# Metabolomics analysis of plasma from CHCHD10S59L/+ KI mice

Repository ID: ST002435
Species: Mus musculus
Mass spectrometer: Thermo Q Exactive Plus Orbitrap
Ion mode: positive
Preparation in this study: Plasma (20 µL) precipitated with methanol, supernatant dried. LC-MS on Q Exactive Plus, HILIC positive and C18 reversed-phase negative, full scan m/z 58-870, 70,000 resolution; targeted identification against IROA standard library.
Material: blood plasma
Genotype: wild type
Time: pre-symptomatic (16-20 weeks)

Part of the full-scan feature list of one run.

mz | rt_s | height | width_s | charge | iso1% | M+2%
574.314 | 645 | 1.1e6 | 6 | 1 | 29 | -
115.087 | 645 | 3.8e5 | 5 | - | - | -
590.287 | 646 | 9.7e5 | 4 | 1 | 27 | -
61.041 | 646 | 5.0e5 | 5 | - | - | -
524.373 | 646 | 3.2e5 | 2 | - | - | -
70.066 | 646 | 1.1e6 | 6 | 1 | 5 | -
143.082 | 647 | 8.7e5 | 4 | 1 | 7 | -
187.145 | 647 | 5.4e5 | 4 | 1 | 10 | -
130.050 | 647 | 3.4e5 | 3 | - | - | -
61.041 | 648 | 5.2e5 | 4 | - | - | -
496.341 | 648 | 7.0e5 | 1 | 1 | 24 | -
520.341 | 648 | 3.5e5 | 1 | - | - | -
293.192 | 648 | 6.1e5 | 4 | 2 | 31 | -
518.826 | 648 | 3.8e5 | 4 | 2 | 61 | -
230.151 | 650 | 7.3e5 | 4 | 1 | 12 | -
523.818 | 650 | 6.5e5 | 7 | 2 | 67 | -
86.061 | 650 | 7.6e5 | 35 | - | - | -
496.341 | 651 | 1.1e6 | 1 | 1 | 22 | -
520.341 | 651 | 5.6e5 | 1 | - | - | -
524.373 | 651 | 3.8e5 | 1 | 1 | 29 | -
61.041 | 651 | 4.9e5 | 1 | - | - | -
114.092 | 651 | 4.6e5 | 6 | - | - | -
70.066 | 652 | 4.3e5 | 2 | - | - | -
120.102 | 652 | 3.5e5 | 288 | - | - | -
61.041 | 652 | 4.9e5 | 1 | - | - | -
178.087 | 653 | 4.2e5 | 5 | 1 | 14 | -
61.041 | 654 | 5.3e5 | 3 | - | - | -
524.826 | 655 | 2.3e6 | 5 | 2 | 67 | -
229.119 | 655 | 3.7e5 | 4 | 1 | 15 | -
185.129 | 655 | 3.6e5 | 5 | - | - | -
112.076 | 655 | 4.9e5 | 1 | - | - | -
510.810 | 656 | 5.9e5 | 5 | 2 | 66 | -
61.041 | 656 | 4.8e5 | 2 | - | - | -
532.823 | 657 | 5.2e5 | 14 | - | - | -
518.826 | 657 | 3.4e5 | 5 | 2 | 58 | -
496.341 | 657 | 2.0e6 | 1 | 1 | 23 | -
520.341 | 657 | 9.5e5 | 1 | - | - | -
524.373 | 657 | 6.5e5 | 1 | - | - | -
522.357 | 657 | 3.8e5 | 2 | - | - | -
527.343 | 658 | 8.3e5 | 4 | 2 | 39 | -
550.315 | 658 | 5.0e5 | 6 | 1 | 35 | -
261.046 | 659 | 3.6e5 | 1 | - | - | -
61.041 | 659 | 5.8e5 | 2 | - | - | -
455.140 | 660 | 6.7e5 | 2 | 1 | 20 | -
584.068 | 660 | 3.7e5 | 3 | 1 | 22 | -
520.341 | 660 | 1.6e6 | 1 | 1 | 29 | -
229.155 | 660 | 1.5e6 | 44 | 1 | 14 | -
524.373 | 660 | 1.1e6 | 1 | 1 | 28 | -
566.311 | 660 | 7.7e5 | 7 | 1 | 30 | -
522.357 | 660 | 5.8e5 | 2 | - | - | -
482.253 | 660 | 5.7e5 | 3 | 1 | 22 | -
104.071 | 660 | 3.0e5 | 160 | - | - | -
70.066 | 661 | 5.0e5 | 125 | - | - | -
199.072 | 661 | 8.7e5 | 5 | 1 | 11 | -
262.140 | 661 | 6.3e5 | 6 | 1 | 13 | -
143.082 | 661 | 1.4e6 | 5 | - | - | -
433.158 | 661 | 4.2e5 | 5 | 1 | 20 | -
102.056 | 662 | 1.6e6 | 6 | 1 | 5 | -
171.077 | 662 | 1.6e6 | 6 | - | - | -
149.027 | 662 | 1.1e6 | 5 | 1 | 6 | 7
145.097 | 662 | 4.5e5 | 7 | - | - | -
74.024 | 662 | 4.5e5 | 5 | - | - | -
114.092 | 662 | 5.2e5 | 18 | - | - | -
562.086 | 662 | 2.2e6 | 5 | 1 | 26 | 7
218.080 | 662 | 4.6e5 | 5 | - | - | -
594.342 | 662 | 4.1e5 | 7 | - | - | -
147.085 | 662 | 3.8e5 | 148 | - | - | -
604.290 | 662 | 3.1e5 | 6 | 1 | 29 | -
520.341 | 662 | 1.4e6 | 1 | - | - | -
74.097 | 662 | 7.8e5 | 3 | - | - | -
524.372 | 662 | 7.7e5 | 1 | 1 | 28 | -
564.295 | 662 | 6.5e5 | 6 | 1 | 33 | -
522.358 | 662 | 3.9e5 | 2 | - | - | -
282.280 | 662 | 3.8e5 | 3 | - | - | -
86.061 | 663 | 6.2e5 | 4 | - | - | -
504.829 | 663 | 3.1e5 | 4 | 1 | 15 | -
215.067 | 663 | 3.4e5 | 5 | - | - | -
498.358 | 663 | 3.4e5 | 3 | 1 | 40 | -
300.025 | 663 | 3.3e5 | 9 | - | - | -
614.311 | 664 | 6.3e5 | 9 | - | - | -
511.312 | 664 | 3.1e5 | 5 | - | - | -
294.102 | 664 | 5.2e5 | 6 | - | - | -
303.024 | 665 | 4.5e5 | 10 | - | - | -
348.022 | 665 | 3.2e5 | 6 | - | - | -
235.093 | 665 | 8.2e5 | 11 | - | - | -
160.061 | 665 | 3.8e5 | 9 | - | - | -
691.014 | 665 | 1.6e6 | 8 | 1 | 57 | 16
510.810 | 665 | 5.9e5 | 5 | - | - | -
344.015 | 666 | 2.1e6 | 10 | - | - | -
526.335 | 666 | 1.0e6 | 6 | - | - | -
348.014 | 666 | 6.0e5 | 9 | - | - | -
182.986 | 666 | 4.9e5 | 21 | - | - | -
132.066 | 666 | 3.3e5 | 28 | - | - | -
336.193 | 666 | 3.1e5 | 4 | 1 | 21 | -
708.041 | 666 | 6.2e5 | 8 | - | - | -
598.337 | 666 | 3.0e5 | 7 | 1 | 48 | -
61.041 | 667 | 5.6e5 | 3 | - | - | -
474.227 | 667 | 4.8e5 | 4 | - | - | -
132.077 | 669 | 1.3e6 | 2 | - | - | -
367.993 | 669 | 7.0e5 | 40 | - | - | -
381.987 | 669 | 5.7e5 | 8 | 1 | 13 | -
553.829 | 669 | 4.4e5 | 13 | 2 | 78 | -
513.328 | 669 | 1.4e6 | 4 | 2 | 37 | -
518.844 | 669 | 3.3e5 | 3 | 2 | 63 | -
496.341 | 669 | 1.4e6 | 3 | 1 | 26 | -
520.341 | 669 | 6.0e5 | 3 | - | - | -
524.373 | 669 | 5.1e5 | 2 | 1 | 30 | -
525.328 | 669 | 3.5e5 | 6 | - | - | -
147.077 | 669 | 5.4e5 | 4 | - | - | -
130.050 | 669 | 3.5e5 | 5 | - | - | -
83.061 | 670 | 1.5e6 | 87 | - | - | -
592.327 | 670 | 7.9e5 | 17 | - | - | -
383.966 | 670 | 5.4e5 | 18 | 1 | 13 | -
568.326 | 670 | 4.7e5 | 7 | - | - | -
61.041 | 670 | 5.2e5 | 3 | - | - | -
384.216 | 671 | 4.2e5 | 3 | 1 | 16 | -
652.384 | 671 | 3.1e5 | 3 | 1 | 40 | -
590.311 | 671 | 1.5e6 | 13 | 1 | 33 | -
527.343 | 671 | 3.8e5 | 4 | 2 | 49 | -
520.341 | 672 | 4.5e5 | 1 | - | - | -
112.076 | 672 | 5.1e5 | 17 | - | - | -
205.082 | 674 | 3.3e5 | 4 | - | - | -
114.092 | 674 | 4.3e5 | 3 | - | - | -
61.041 | 675 | 5.2e5 | 3 | - | - | -
112.076 | 675 | 5.2e5 | 5 | - | - | -
496.341 | 677 | 1.2e6 | 1 | 1 | 24 | -
520.341 | 677 | 5.6e5 | 1 | - | - | -
524.373 | 677 | 4.0e5 | 1 | - | - | -
61.041 | 677 | 4.8e5 | 1 | - | - | -
540.315 | 678 | 5.4e5 | 14 | - | - | -
132.077 | 678 | 7.2e5 | 2 | - | - | -
531.816 | 679 | 5.6e5 | 22 | 2 | 61 | -
539.813 | 679 | 7.8e5 | 13 | 1 | 31 | -
496.341 | 679 | 6.1e5 | 1 | - | - | -
520.342 | 679 | 3.3e5 | 2 | - | - | -
568.326 | 680 | 9.4e5 | 5 | - | - | -
504.828 | 680 | 8.0e5 | 3 | 2 | 69 | -
512.825 | 681 | 1.4e6 | 8 | 2 | 61 | -
518.844 | 681 | 1.0e6 | 4 | 2 | 62 | -
74.097 | 681 | 9.3e5 | 320 | - | - | -
440.242 | 681 | 4.6e5 | 5 | 1 | 20 | -
515.803 | 681 | 3.9e5 | 4 | 2 | 68 | -
526.842 | 682 | 5.5e5 | 3 | 2 | 54 | -
480.237 | 682 | 5.4e5 | 3 | 1 | 24 | -
132.077 | 683 | 1.3e6 | 1 | - | - | -
442.766 | 683 | 7.1e5 | 3 | 2 | 52 | -
72.082 | 683 | 4.9e5 | 56 | - | - | -
485.784 | 683 | 3.0e5 | 5 | 2 | 62 | -
524.826 | 684 | 4.3e5 | 7 | 2 | 65 | -
104.108 | 684 | 1.9e6 | 1 | - | - | -
132.077 | 684 | 1.3e6 | 1 | - | - | -
496.341 | 684 | 1.1e6 | 1 | 1 | 28 | -
520.341 | 684 | 6.3e5 | 1 | 1 | 31 | -
204.124 | 684 | 4.3e5 | 1 | - | - | -
524.372 | 684 | 3.5e5 | 1 | - | - | -
274.114 | 684 | 6.1e5 | 4 | 2 | 37 | -
144.102 | 685 | 1.9e6 | 5 | 1 | 8 | -
496.341 | 685 | 1.3e6 | 1 | - | - | -
520.341 | 685 | 6.6e5 | 1 | - | - | -
524.372 | 685 | 4.5e5 | 1 | - | - | -
590.311 | 686 | 7.0e5 | 5 | 1 | 32 | -
509.336 | 686 | 3.4e5 | 3 | 1 | 27 | -
132.066 | 686 | 5.9e5 | 2 | - | - | -
520.341 | 686 | 1.7e6 | 1 | - | - | -
114.067 | 686 | 1.2e6 | 1 | - | - | -
204.124 | 686 | 1.2e6 | 1 | - | - | -
170.118 | 686 | 9.5e5 | 1 | - | - | -
524.373 | 686 | 9.0e5 | 1 | - | - | -
119.090 | 686 | 7.3e5 | 53 | - | - | -
533.326 | 686 | 7.1e5 | 1 | - | - | -
223.989 | 686 | 7.0e5 | 1 | - | - | -
522.357 | 686 | 6.0e5 | 1 | - | - | -
325.249 | 686 | 5.1e5 | 1 | - | - | -
138.055 | 686 | 4.8e5 | 1 | - | - | -
296.259 | 686 | 4.6e5 | 2 | - | - | -
111.056 | 686 | 4.4e5 | 1 | - | - | -
81.046 | 686 | 4.3e5 | 1 | - | - | -
147.077 | 686 | 4.2e5 | 1 | - | - | -
160.134 | 686 | 4.1e5 | 2 | - | - | -
173.093 | 686 | 3.9e5 | 1 | - | - | -
113.072 | 686 | 3.4e5 | 1 | - | - | -
130.050 | 686 | 3.2e5 | 6 | - | - | -
86.097 | 686 | 3.1e5 | 1 | - | - | -
171.077 | 686 | 3.1e5 | 1 | - | - | -
112.076 | 687 | 5.5e5 | 14 | - | - | -
160.061 | 687 | 1.8e6 | 4 | 1 | 9 | -
450.227 | 687 | 1.2e6 | 3 | 1 | 23 | -
132.066 | 687 | 7.4e5 | 2 | 1 | 7 | -
86.061 | 687 | 5.8e5 | 34 | - | - | -
61.041 | 687 | 5.5e5 | 11 | - | - | -
512.320 | 687 | 4.8e5 | 3 | - | - | -
229.119 | 687 | 1.2e6 | 6 | 1 | 12 | -
144.983 | 688 | 3.7e5 | 5 | - | - | -
496.341 | 688 | 2.5e6 | 1 | 1 | 23 | -
520.341 | 688 | 1.7e6 | 1 | 1 | 29 | -
524.373 | 688 | 8.8e5 | 1 | 1 | 32 | -
522.358 | 688 | 4.9e5 | 1 | - | - | -
544.341 | 688 | 4.0e5 | 3 | - | - | -
461.756 | 688 | 3.9e5 | 6 | 1 | 19 | -
143.082 | 688 | 6.0e5 | 5 | - | - | -
